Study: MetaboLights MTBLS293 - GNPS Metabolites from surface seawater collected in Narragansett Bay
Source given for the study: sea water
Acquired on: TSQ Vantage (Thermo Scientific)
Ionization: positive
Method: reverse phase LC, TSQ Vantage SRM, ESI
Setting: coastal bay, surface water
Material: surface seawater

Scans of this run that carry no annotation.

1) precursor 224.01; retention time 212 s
165.06  0.377, 176.92  0.598, 177.95  0.457, 182.88  1.000, 196.09  0.148, 200.71  0.176, 206.14  0.260, 207.00  0.329
208.10  0.145, 224.34  0.114

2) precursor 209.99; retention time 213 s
153.98  0.217, 168.89  1.000, 173.68  0.151, 183.12  0.093, 186.81  0.139, 189.05  0.105, 192.11  0.355, 193.03  0.276
193.93  0.132, 210.02  0.220

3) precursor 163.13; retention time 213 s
72.94  0.137, 90.90  0.350, 106.92  0.289, 116.99  0.172, 120.90  1.000, 121.97  0.203, 134.94  0.118, 136.14  0.171
144.99  0.222, 163.20  0.203

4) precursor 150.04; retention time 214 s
87.90  0.018, 103.95  0.025, 105.86  0.107, 108.96  0.015, 122.01  0.027, 129.34  1.000, 131.91  0.293, 132.97  0.281
138.22  0.391, 150.09  0.073

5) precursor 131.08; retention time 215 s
84.90  0.767, 86.04  0.118, 86.98  0.223, 89.91  1.000, 100.86  0.137, 109.80  0.065, 110.44  0.078, 112.99  0.629
113.94  0.942, 130.99  0.372

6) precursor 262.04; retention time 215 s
192.12  0.099, 215.93  0.085, 220.03  0.641, 220.83  1.000, 225.72  0.322, 230.10  0.085, 234.10  0.133, 243.26  0.209
244.07  0.532, 245.15  0.277

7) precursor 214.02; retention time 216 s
88.08  0.305, 140.82  0.115, 158.04  0.628, 167.99  0.353, 170.96  0.157, 172.90  1.000, 195.18  0.214, 196.03  0.660
197.11  0.366, 214.14  0.301

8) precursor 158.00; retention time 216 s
76.03  0.012, 101.99  0.071, 106.91  0.288, 116.86  1.000, 131.11  0.013, 137.32  0.016, 139.91  0.052, 141.03  0.014
157.99  0.274

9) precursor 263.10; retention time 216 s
160.99  0.027, 216.96  0.799, 219.33  0.019, 221.00  0.023, 221.99  0.018, 234.79  0.102, 235.96  0.029, 244.54  0.063
245.06  1.000, 263.05  0.034

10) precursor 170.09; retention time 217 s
97.98  0.077, 112.00  0.055, 124.08  0.181, 127.05  0.059, 127.73  0.052, 142.14  0.085, 143.14  0.084, 151.98  0.539
153.01  0.167, 170.05  1.000

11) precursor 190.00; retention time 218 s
63.93  0.082, 144.09  0.163, 145.94  0.126, 147.95  0.145, 148.99  1.000, 154.07  0.150, 162.10  0.091, 172.13  0.309
173.11  0.320, 190.14  0.099

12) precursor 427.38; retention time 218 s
129.02  0.446, 268.64  0.181, 269.14  1.000, 286.94  0.474, 298.98  0.057, 301.33  0.060, 363.55  0.067, 385.79  0.056
404.14  0.087, 409.77  0.053

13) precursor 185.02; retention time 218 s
58.90  0.081, 95.03  0.061, 138.90  0.102, 140.85  0.282, 142.91  0.092, 143.78  1.000, 149.18  0.108, 157.04  0.063
166.99  0.512, 168.10  0.164

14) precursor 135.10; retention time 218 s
62.88  0.282, 72.88  0.245, 88.36  0.078, 88.90  0.581, 90.93  0.168, 99.01  0.117, 106.96  1.000, 117.02  0.763
117.84  0.077, 134.92  0.055

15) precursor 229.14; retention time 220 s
82.97  0.052, 115.98  0.051, 128.95  0.331, 146.97  0.320, 151.11  0.040, 169.12  0.036, 187.93  0.107, 193.02  0.091
210.97  1.000, 229.30  0.064

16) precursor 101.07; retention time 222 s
55.84  0.043, 58.13  0.012, 58.90  0.310, 59.90  1.000, 72.04  0.041, 73.15  0.082, 73.91  0.191, 82.90  0.499
84.04  0.069, 101.00  0.031

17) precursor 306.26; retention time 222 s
144.97  0.117, 216.87  0.168, 252.92  0.031, 261.12  0.026, 262.19  0.015, 264.85  0.069, 269.69  0.413, 278.08  0.019
288.31  0.022, 288.95  1.000

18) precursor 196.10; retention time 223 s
95.01  0.109, 149.06  0.148, 149.83  0.262, 153.97  0.148, 154.97  1.000, 161.01  0.542, 167.71  0.114, 178.13  0.470
178.98  0.533, 196.13  0.290

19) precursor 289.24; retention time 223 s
156.17  0.182, 229.17  0.242, 230.81  0.178, 235.43  0.184, 243.01  0.626, 247.87  0.529, 260.96  0.245, 271.03  1.000
271.82  0.232, 280.31  0.223

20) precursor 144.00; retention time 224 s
58.99  0.236, 84.89  0.276, 88.08  0.200, 97.98  0.237, 99.01  0.184, 102.05  0.232, 116.01  0.255, 125.86  0.683
127.03  1.000, 144.12  0.786

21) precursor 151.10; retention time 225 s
88.92  1.000, 106.97  0.095, 109.91  0.188, 123.07  0.041, 129.99  0.108, 130.51  0.045, 132.94  0.678, 134.03  0.029
138.85  0.045, 151.00  0.040

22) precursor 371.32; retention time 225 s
110.86  0.073, 128.97  0.332, 146.88  0.374, 240.48  0.185, 241.06  0.332, 251.10  0.062, 258.96  1.000, 280.59  0.062
352.86  0.398, 371.51  0.058

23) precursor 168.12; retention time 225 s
109.00  0.015, 110.96  0.035, 112.15  0.067, 124.10  0.015, 125.10  0.017, 125.90  0.082, 126.84  0.124, 149.90  0.279
151.02  1.000, 167.95  0.080

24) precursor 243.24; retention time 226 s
116.87  0.032, 127.01  0.209, 197.12  0.022, 198.14  1.000, 199.10  0.017, 201.06  0.020, 201.87  0.021, 225.04  0.220
225.87  0.044, 243.05  0.035

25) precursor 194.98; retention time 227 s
88.92  0.122, 133.06  0.082, 134.94  0.221, 138.02  0.168, 153.83  1.000, 163.03  0.043, 166.06  0.067, 166.83  0.047
177.10  0.249, 195.07  0.120

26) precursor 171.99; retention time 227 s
71.90  0.166, 72.91  0.028, 88.94  1.000, 89.84  0.089, 115.91  0.056, 125.86  0.676, 130.13  0.038, 153.94  0.086
155.01  0.136, 172.07  0.116

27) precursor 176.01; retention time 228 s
89.02  0.094, 118.02  0.079, 129.96  0.345, 131.12  0.051, 133.99  0.061, 134.76  0.219, 155.09  0.101, 157.99  1.000
159.11  0.212, 176.11  0.118

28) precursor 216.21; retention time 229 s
159.79  0.072, 169.99  0.358, 171.09  0.198, 173.01  0.129, 173.97  0.101, 174.89  1.000, 197.98  0.181, 199.09  0.291
200.28  0.070, 216.07  0.129

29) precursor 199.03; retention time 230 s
80.92  0.261, 83.02  0.593, 92.92  0.292, 94.98  0.289, 96.94  0.485, 107.02  0.296, 114.04  0.261, 121.00  0.284
157.90  0.659, 199.13  1.000

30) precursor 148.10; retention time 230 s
83.82  0.072, 101.96  0.287, 103.03  0.101, 105.07  0.132, 107.30  0.093, 126.64  0.127, 129.93  1.000, 131.02  0.262
136.38  0.421, 147.91  0.248

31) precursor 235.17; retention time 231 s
152.94  0.053, 179.01  1.000, 189.00  0.137, 192.83  0.208, 193.39  0.051, 194.01  0.420, 207.03  0.086, 211.79  0.043
217.03  0.197, 235.23  0.054

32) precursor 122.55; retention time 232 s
80.06  0.194, 80.88  0.255, 88.02  0.341, 89.90  0.267, 95.01  0.407, 101.58  0.425, 103.83  1.000, 104.90  0.273
112.17  0.139, 112.90  0.205

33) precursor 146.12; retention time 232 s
73.90  0.112, 85.93  0.281, 100.09  0.330, 103.82  0.369, 117.91  0.387, 128.03  1.000, 129.11  0.387, 133.99  0.276
137.07  0.158, 146.16  0.141

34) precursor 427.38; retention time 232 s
129.00  0.352, 268.99  0.543, 269.49  0.180, 270.02  1.000, 288.13  0.400, 317.01  0.145, 340.99  0.127, 353.81  0.239
382.82  0.533, 411.36  0.146

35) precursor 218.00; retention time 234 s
126.88  0.168, 155.10  0.345, 171.92  0.309, 172.82  0.356, 174.18  0.156, 177.00  1.000, 199.16  0.242, 199.90  0.623
201.07  0.461, 218.06  0.302

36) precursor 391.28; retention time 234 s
149.06  0.871, 150.03  0.461, 151.08  1.000, 166.99  0.359, 167.96  0.512, 169.03  0.240, 262.56  0.338, 280.96  0.626
350.02  0.262, 375.17  0.376

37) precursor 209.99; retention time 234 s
149.37  0.139, 149.95  0.101, 151.06  0.105, 167.90  0.128, 168.91  1.000, 173.74  0.096, 183.30  0.432, 192.03  0.094
193.10  0.377, 194.08  0.218

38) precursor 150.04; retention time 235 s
87.99  0.036, 105.85  0.097, 108.87  0.020, 122.20  0.017, 128.85  0.030, 129.41  1.000, 131.91  0.220, 132.96  0.260
138.24  0.317, 149.95  0.103

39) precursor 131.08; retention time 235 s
84.89  0.982, 86.02  0.108, 87.02  0.205, 89.92  1.000, 101.03  0.189, 109.89  0.110, 112.99  0.655, 113.91  0.979
118.92  0.144, 131.04  0.398

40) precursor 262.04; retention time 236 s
120.95  0.199, 204.21  0.292, 220.00  0.546, 220.93  1.000, 225.78  0.241, 238.57  0.212, 243.24  0.261, 243.96  0.347
245.11  0.229, 262.43  0.223

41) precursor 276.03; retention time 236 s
144.01  0.064, 176.20  0.055, 199.12  0.115, 205.18  0.071, 222.09  0.065, 234.24  0.088, 234.85  1.000, 248.18  0.107
253.67  0.099, 259.31  0.058

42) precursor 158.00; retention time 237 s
101.95  0.062, 106.91  0.277, 113.97  0.017, 116.85  1.000, 130.13  0.014, 139.94  0.035, 140.98  0.011, 158.00  0.292

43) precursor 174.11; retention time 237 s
118.19  0.096, 128.05  0.249, 131.08  0.156, 131.83  0.323, 132.93  0.587, 146.08  0.120, 153.19  0.087, 155.98  0.455
156.99  1.000, 174.13  0.355

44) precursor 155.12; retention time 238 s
72.95  0.219, 108.90  0.458, 110.86  0.162, 112.97  0.148, 113.93  0.430, 126.95  0.177, 134.04  0.170, 137.04  1.000
146.20  0.155, 155.09  0.643

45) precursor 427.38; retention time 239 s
128.96  0.678, 148.82  0.153, 268.53  0.363, 269.06  0.776, 286.97  1.000, 298.84  0.080, 315.20  0.093, 391.05  0.099
409.83  0.073, 417.77  0.070

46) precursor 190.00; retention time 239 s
100.04  0.105, 115.88  0.237, 132.20  0.125, 145.00  0.229, 145.84  0.189, 148.94  0.994, 166.70  0.118, 172.03  0.309
172.94  1.000, 190.01  0.161

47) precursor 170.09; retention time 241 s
91.87  0.082, 97.85  0.190, 110.97  0.101, 112.01  0.085, 124.10  0.155, 124.97  0.076, 127.97  0.125, 151.91  0.401
153.00  0.174, 170.12  1.000

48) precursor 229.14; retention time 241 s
109.12  0.050, 115.97  0.077, 128.92  0.239, 141.01  0.041, 146.96  0.405, 150.86  0.036, 186.98  0.063, 187.90  0.141
193.10  0.209, 211.06  1.000

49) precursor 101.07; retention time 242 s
55.98  0.039, 57.24  0.065, 58.89  0.245, 59.91  1.000, 71.95  0.058, 72.96  0.289, 73.97  0.182, 79.99  0.133
82.87  0.563, 83.85  0.098

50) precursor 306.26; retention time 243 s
144.93  0.067, 216.12  0.059, 217.02  0.066, 244.19  0.022, 252.84  0.114, 264.94  0.070, 269.77  0.337, 288.09  0.052
288.97  1.000, 306.26  0.021

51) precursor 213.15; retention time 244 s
87.93  0.079, 95.06  0.035, 107.19  0.040, 157.04  0.039, 166.84  0.953, 171.94  0.280, 177.24  0.142, 195.00  0.572
196.09  1.000, 213.10  0.099

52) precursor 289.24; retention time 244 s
131.14  0.186, 144.94  0.142, 195.11  0.282, 220.99  0.656, 229.22  0.195, 242.81  1.000, 247.78  0.717, 253.19  0.392
265.83  0.188, 271.02  0.688

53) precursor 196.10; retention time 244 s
88.94  1.000, 89.86  0.596, 132.94  0.713, 133.98  0.888, 149.92  0.182, 150.99  0.224, 152.05  0.183, 154.97  0.349
161.11  0.214, 177.99  0.785

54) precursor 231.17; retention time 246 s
72.07  0.265, 85.97  1.000, 118.00  0.112, 131.95  0.227, 185.13  0.939, 189.91  0.228, 195.05  0.184, 213.08  0.941
214.17  0.283, 222.22  0.116

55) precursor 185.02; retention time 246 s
102.14  0.053, 138.97  0.094, 140.93  0.416, 143.84  1.000, 149.10  0.065, 158.24  0.094, 164.73  0.058, 166.98  0.640
168.11  0.132, 185.10  0.083

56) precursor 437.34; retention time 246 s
323.33  0.037, 332.84  0.027, 375.10  0.037, 390.03  0.034, 390.64  0.097, 391.19  0.208, 392.07  1.000, 401.06  0.080
419.22  0.111, 420.47  0.042

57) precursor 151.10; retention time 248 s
88.89  1.000, 106.93  0.210, 108.86  0.046, 109.81  0.379, 129.83  0.261, 130.47  0.156, 132.96  0.676, 134.03  0.040
138.79  0.142, 151.07  0.064

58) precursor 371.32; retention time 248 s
111.00  0.167, 129.07  0.259, 147.02  0.566, 240.69  0.342, 257.05  0.117, 258.97  1.000, 329.77  0.123, 332.73  0.093
334.63  0.092, 353.11  0.165

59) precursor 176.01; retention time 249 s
88.99  0.153, 129.98  0.441, 133.90  0.095, 134.98  0.225, 145.94  0.276, 154.82  0.211, 157.95  1.000, 158.90  0.148
166.88  0.053, 176.24  0.077

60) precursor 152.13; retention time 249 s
89.03  0.026, 89.94  0.047, 107.89  0.091, 110.91  0.061, 123.91  0.052, 124.99  0.047, 130.94  0.030, 133.87  0.126
134.98  1.000, 152.07  0.123
